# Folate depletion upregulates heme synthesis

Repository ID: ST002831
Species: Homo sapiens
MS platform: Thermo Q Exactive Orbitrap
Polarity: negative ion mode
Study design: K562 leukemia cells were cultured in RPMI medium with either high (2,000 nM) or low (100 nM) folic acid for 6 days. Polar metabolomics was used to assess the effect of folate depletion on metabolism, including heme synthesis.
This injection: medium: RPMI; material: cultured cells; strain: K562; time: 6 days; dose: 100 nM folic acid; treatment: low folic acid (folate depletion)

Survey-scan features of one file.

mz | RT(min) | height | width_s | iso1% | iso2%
208.025 | 2.47 | 1.6e5 | 15 | - | -
199.036 | 2.47 | 1.2e5 | 13 | - | -
341.062 | 2.47 | 1.1e5 | 13 | - | -
149.035 | 2.47 | 1.1e5 | 15 | - | -
137.035 | 2.47 | 9.8e4 | 17 | - | -
219.050 | 2.47 | 9.3e4 | 15 | - | -
149.994 | 2.47 | 7.2e4 | 15 | - | -
241.083 | 2.47 | 7.2e4 | 6 | - | -
239.020 | 2.50 | 6.5e5 | 11 | - | -
196.061 | 2.50 | 6.4e5 | 19 | - | -
123.020 | 2.50 | 3.0e5 | 15 | - | -
300.036 | 2.50 | 2.9e5 | 21 | - | -
231.051 | 2.50 | 2.8e5 | 15 | - | -
231.014 | 2.50 | 2.7e5 | 11 | - | -
166.038 | 2.50 | 2.4e5 | 13 | - | -
267.062 | 2.50 | 2.2e5 | 29 | - | -
355.067 | 2.50 | 2.2e5 | 15 | - | -
149.001 | 2.50 | 2.2e5 | 11 | - | -
259.009 | 2.50 | 2.1e5 | 11 | - | -
266.030 | 2.50 | 1.8e5 | 14 | - | -
173.057 | 2.50 | 1.6e5 | 11 | - | -
151.003 | 2.50 | 1.4e5 | 13 | - | -
115.004 | 2.50 | 1.2e5 | 15 | - | -
313.020 | 2.50 | 1.0e5 | 11 | - | -
117.019 | 2.50 | 1.0e5 | 13 | - | -
262.579 | 2.50 | 9.6e4 | 9 | - | -
407.102 | 2.50 | 9.0e4 | 18 | - | -
275.066 | 2.50 | 8.4e4 | 9 | - | -
125.072 | 2.50 | 7.3e4 | 9 | - | -
244.083 | 2.54 | 3.3e5 | 16 | - | -
311.041 | 2.54 | 3.3e5 | 16 | - | -
171.012 | 2.54 | 3.1e5 | 11 | - | -
362.073 | 2.54 | 2.0e5 | 26 | - | -
251.031 | 2.54 | 1.5e5 | 14 | - | -
275.056 | 2.54 | 1.1e5 | 11 | - | -
210.004 | 2.54 | 8.0e4 | 9 | - | -
252.015 | 2.54 | 7.7e4 | 11 | - | -
181.025 | 2.54 | 7.5e4 | 9 | - | -
223.024 | 2.57 | 6.5e5 | 13 | - | -
247.045 | 2.57 | 3.9e5 | 14 | 12 | -
246.061 | 2.57 | 1.8e5 | 17 | - | -
299.088 | 2.57 | 9.5e4 | 20 | - | -
301.039 | 2.57 | 7.4e4 | 6 | - | -
91.022 | 2.61 | 6.8e5 | 13 | - | -
406.099 | 2.61 | 5.7e5 | 21 | - | -
175.025 | 2.61 | 3.6e5 | 19 | - | -
74.025 | 2.61 | 2.6e5 | 21 | - | -
543.059 | 2.61 | 2.1e5 | 10 | 19 | -
299.040 | 2.61 | 1.6e5 | 25 | - | -
327.055 | 2.61 | 1.6e5 | 16 | - | -
245.058 | 2.61 | 1.5e5 | 9 | - | -
381.068 | 2.61 | 1.2e5 | 16 | - | -
402.068 | 2.61 | 1.1e5 | 21 | - | -
154.087 | 2.61 | 9.7e4 | 11 | - | -
248.973 | 2.61 | 9.1e4 | 10 | - | -
245.013 | 2.65 | 6.0e5 | 11 | - | -
330.046 | 2.65 | 4.6e5 | 18 | - | -
323.062 | 2.65 | 4.0e5 | 17 | - | -
152.983 | 2.65 | 3.8e5 | 15 | - | -
339.083 | 2.65 | 3.0e5 | 28 | - | -
245.134 | 2.65 | 2.7e5 | 5 | - | -
85.029 | 2.65 | 2.4e5 | 39 | - | -
154.998 | 2.65 | 2.3e5 | 17 | - | -
73.029 | 2.65 | 2.0e5 | 19 | - | -
87.009 | 2.65 | 1.9e5 | 26 | - | -
529.063 | 2.65 | 1.8e5 | 10 | - | -
146.022 | 2.65 | 1.6e5 | 13 | - | -
373.041 | 2.65 | 1.5e5 | 10 | - | -
269.078 | 2.65 | 1.5e5 | 25 | - | -
258.098 | 2.65 | 1.3e5 | 15 | - | -
744.556 | 2.65 | 1.1e5 | 11 | - | -
241.045 | 2.65 | 9.2e4 | 6 | - | -
250.144 | 2.65 | 9.0e4 | 4 | - | -
126.033 | 2.65 | 8.7e4 | 9 | - | -
497.054 | 2.65 | 8.6e4 | 14 | - | -
196.998 | 2.65 | 8.0e4 | 19 | - | -
388.089 | 2.65 | 7.8e4 | 12 | - | -
236.105 | 2.65 | 7.8e4 | 11 | - | -
165.041 | 2.65 | 7.2e4 | 13 | - | -
512.085 | 2.66 | 1.2e5 | 11 | - | -
321.046 | 2.66 | 1.1e5 | 15 | - | -
513.049 | 2.68 | 7.4e5 | 14 | 27 | 12
261.061 | 2.68 | 6.2e5 | 18 | 15 | -
263.041 | 2.68 | 5.8e5 | 15 | 13 | -
206.991 | 2.68 | 5.6e5 | 15 | - | -
364.089 | 2.68 | 4.8e5 | 21 | 23 | -
499.053 | 2.68 | 4.4e5 | 10 | 12 | -
383.062 | 2.68 | 3.9e5 | 13 | - | -
371.060 | 2.68 | 3.0e5 | 15 | - | -
491.067 | 2.68 | 3.0e5 | 10 | - | -
271.057 | 2.68 | 2.8e5 | 16 | - | -
186.017 | 2.68 | 2.8e5 | 15 | - | -
96.993 | 2.68 | 1.8e5 | 9 | - | -
112.040 | 2.68 | 1.7e5 | 13 | - | -
349.077 | 2.68 | 1.6e5 | 14 | - | -
72.993 | 2.68 | 1.2e5 | 24 | - | -
253.035 | 2.68 | 1.2e5 | 16 | - | -
130.023 | 2.68 | 1.1e5 | 17 | - | -
329.062 | 2.68 | 1.1e5 | 11 | - | -
198.077 | 2.68 | 1.0e5 | 15 | - | -
